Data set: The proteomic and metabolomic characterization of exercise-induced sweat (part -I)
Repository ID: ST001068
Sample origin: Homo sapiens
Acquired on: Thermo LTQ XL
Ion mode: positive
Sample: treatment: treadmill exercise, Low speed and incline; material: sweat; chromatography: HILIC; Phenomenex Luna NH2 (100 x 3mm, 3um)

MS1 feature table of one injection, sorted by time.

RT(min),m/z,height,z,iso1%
6.55,73.076,1.1e5,-,-
6.68,60.081,1.3e5,-,-
6.68,73.076,1.3e5,-,-
6.68,83.060,1.1e5,-,-
6.86,240.180,1.2e5,-,-
6.89,83.060,1.1e5,-,-
7.11,139.118,1.1e5,-,-
7.15,73.076,1.1e5,-,-
7.23,86.096,1.2e5,-,-
7.28,124.087,1.2e5,-,-
7.39,212.148,1.3e5,-,-
7.40,124.087,1.3e5,-,-
7.43,70.065,9.5e4,-,-
7.73,124.086,1.2e5,-,-
7.75,86.096,1.2e5,-,-
7.87,212.149,1.3e5,-,-
8.05,139.118,1.3e5,-,-
8.20,73.076,1.2e5,-,-
8.24,83.060,1.1e5,-,-
8.42,212.149,1.3e5,-,-
8.44,124.087,1.3e5,-,-
8.45,73.076,1.1e5,-,-
8.51,75.100,1.3e5,-,-
8.54,139.119,1.3e5,-,-
8.62,240.180,1.1e5,-,-
8.95,83.060,1.2e5,-,-
8.96,73.076,1.3e5,-,-
9.39,73.076,1.3e5,-,-
9.66,139.119,1.3e5,-,-
9.72,75.099,1.3e5,-,-
12.19,124.100,1.2e5,-,-
12.32,87.091,1.3e5,-,-
12.35,139.119,1.2e5,-,-
12.43,73.076,1.3e5,-,-
12.56,72.080,1.3e5,-,-
12.58,75.100,1.3e5,-,-
12.70,166.086,1.2e5,-,-
12.71,83.060,1.3e5,-,-
13.04,83.060,1.2e5,-,-
13.13,86.096,1.3e5,-,-
